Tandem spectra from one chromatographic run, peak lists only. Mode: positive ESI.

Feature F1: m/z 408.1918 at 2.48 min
  m/z (Th)  INTENSITY
  116.9778         28
  140.0787         32
  165.9949         28
  174.9677         34
  194.9880         38
  203.9873         26
  213.9631         76
  246.9143         26
  265.0044         34
  275.1065         59
  305.1516         58
  319.1496         55
  329.2661         25
  336.7991         49
  338.8371         33
  349.1123         28
  360.9708         83
  363.1595         82
  378.9855        115
  379.9767         26
  383.0508         26
  383.9874        164
  384.8699         26
  385.9758         26
  386.9757         32
  401.9981         36
  403.0034         26
  408.1914        999

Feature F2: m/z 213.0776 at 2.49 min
  m/z (Th)  INTENSITY
   89.0593         28
  116.9624         17
  125.0239          6
  132.9578         10
  134.9736         15
  138.0331         32
  146.0408         12
  147.0380        179
  148.0381         11
  159.0491         13
  160.0455         96
  160.9885          9
  161.0469          9
  169.0487         14
  176.9848         14
  179.0007         42
  182.0585         87
  183.0644          7
  190.0693          9
  191.0645        117
  204.0728         26
  205.0154         56
  206.0182          6
  207.0162          5
  213.0774        999

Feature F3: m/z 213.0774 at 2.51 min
  m/z (Th)  INTENSITY
   89.0603         18
  116.9627         16
  125.0244          9
  132.9580          6
  133.0853          6
  134.9714          7
  138.0333         30
  146.0394         11
  147.0380        177
  148.0413          8
  156.0445          6
  158.9727          6
  159.0494         11
  160.0454         83
  160.9911          6
  169.0512         16
  176.9839          9
  178.9998         43
  182.0589         87
  190.0670         11
  191.0642         87
  203.0020          5
  204.0708         23
  205.0162         53
  206.0192          8
  213.0773        999

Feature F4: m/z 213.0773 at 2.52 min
  m/z (Th)  INTENSITY
   89.0601         10
  125.0265         21
  134.0315         14
  134.9714         13
  138.0337         31
  139.0509         18
  146.0397         30
  147.0373        234
  148.0397         17
  158.9756         10
  160.0465         95
  160.9886         25
  161.0435          9
  161.0635         10
  167.9492         10
  169.0508         22
  172.9570          9
  176.9876         10
  179.0013         98
  182.0600        100
  183.0598         13
  183.0796         16
  190.0687         14
  191.0650         84
  203.0006         15
  204.0726         28
  205.0171         80
  213.0779        999

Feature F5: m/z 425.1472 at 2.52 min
  m/z (Th)  INTENSITY
   93.0705         16
  157.0490         23
  163.0300         20
  179.0002         88
  205.0168        174
  222.0209         44
  223.0292         32
  249.0416         98
  250.0448         16
  251.0508         32
  251.0811         55
  254.8873         23
  264.0571         16
  266.0299         16
  273.0418         16
  293.0673         65
  296.8754         17
  299.8625         18
  300.2733         20
  301.7715         16
  337.0951        126
  352.1141         18
  379.1288         19
  381.1226         86
  400.8995         17
  402.8252         17
  423.1561        404
  425.1470        999

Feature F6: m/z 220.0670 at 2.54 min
  m/z (Th)  INTENSITY
   99.0434         78
  103.0374        106
  131.0272        161
  132.9591        132
  134.9538        140
  138.0264        112
  140.0304        747
  145.1697         88
  147.0378        636
  149.0262         83
  152.9698        112
  154.0271        999
  160.0480         86
  160.9920        101
  161.0468         83
  169.0547        187
  175.0012         96
  176.0405        200
  178.9475        106
  179.0008        267
  180.8860         83
  182.0624        145
  189.0472        195
  193.0120         75
  196.0098         86
  196.9627        164
  216.9628         80
  220.0633        877

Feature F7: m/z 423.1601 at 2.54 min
  m/z (Th)  INTENSITY
  109.1030         36
  151.9960         36
  200.1162         39
  207.0576         49
  219.0315         49
  247.0909         36
  249.0398         59
  251.0808         74
  265.0994         58
  293.0491         38
  313.9802         47
  321.1185         93
  335.8755         46
  354.8184         44
  355.1931         38
  357.2090         46
  363.1549         44
  363.1799         41
  368.0318         58
  369.9733         36
  381.1202        122
  381.7928         42
  384.8592         47
  389.0027         38
  397.9673         67
  398.9739         62
  421.1680        892
  423.1624        999

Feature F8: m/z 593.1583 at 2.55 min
  m/z (Th)  INTENSITY
  204.0063         84
  205.0170        159
  206.0286         80
  248.0370        135
  249.0406        169
  302.7946         74
  313.0302         78
  337.0994        149
  342.0325         66
  381.1214        105
  425.1463        113
  470.1651         74
  495.2389        105
  497.2296         86
  509.7733         72
  511.1961        105
  512.1972         66
  513.2009        999
  514.2138        115
  516.2167         88
  517.2061         70
  530.9262         78
  533.1648         82
  544.8958         96
  558.8876         68
  587.7202         68
  590.2501         70
  591.1584        209

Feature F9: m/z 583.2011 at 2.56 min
  m/z (Th)  INTENSITY
  195.0602         36
  243.1211         36
  282.8771         45
  308.8263         41
  329.9592         39
  346.1796         38
  351.9560         38
  352.9041         39
  380.2901         36
  434.7300         38
  442.8909         49
  447.9290         50
  456.7532         36
  460.3339         52
  463.2479        119
  475.9973         41
  481.2366         42
  483.2607         56
  493.1745         38
  503.2501         56
  515.4465         48
  521.0993         50
  535.2826         48
  545.7213         42
  549.6075         70
  558.0223         91
  563.3170         38
  583.2026        999

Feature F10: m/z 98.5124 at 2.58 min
  m/z (Th)  INTENSITY
   77.9996         80
   86.0068         54
   87.0046        516
   90.9488         46
   96.0095        999
   97.0110         46

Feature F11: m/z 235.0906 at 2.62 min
  m/z (Th)  INTENSITY
   89.0591         29
  116.9651         16
  125.0234         10
  132.9586         16
  134.0311         10
  134.9739         16
  138.0328         61
  146.0400         20
  147.0380        244
  148.0387         18
  160.0457        117
  160.9911         18
  161.0460         18
  176.9854         19
  178.9998         80
  181.0588         14
  182.0586        119
  191.0658         15
  202.9995         19
  204.0719         97
  205.0157        124
  206.0181          9
  207.0195         14
  213.0769         68
  222.0181         12
  223.0267         27
  231.0324         17
  235.0907        999

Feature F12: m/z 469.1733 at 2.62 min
  m/z (Th)  INTENSITY
  132.9595         15
  160.9883         10
  176.9840         10
  178.9996         64
  205.0154         85
  221.0165         15
  222.0190         21
  223.0268         34
  231.0305         14
  248.0344         15
  249.0426        136
  250.0456         13
  263.0552         17
  275.0565         31
  291.0677          9
  292.0594         23
  293.0693         53
  307.0865          9
  319.0730         14
  335.1064          9
  337.0944         96
  380.1232          9
  381.1223         68
  382.1250         20
  425.1454        150
  426.1512         25
  467.1718         40
  469.1730        999

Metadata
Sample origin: Homo sapiens
Mass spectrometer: maXis
Study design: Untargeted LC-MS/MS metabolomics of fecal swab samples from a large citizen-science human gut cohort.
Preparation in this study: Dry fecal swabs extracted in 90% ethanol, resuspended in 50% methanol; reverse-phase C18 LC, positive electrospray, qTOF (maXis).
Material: feces
Extract: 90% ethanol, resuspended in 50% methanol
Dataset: AmericanGut3K dataset
MassIVE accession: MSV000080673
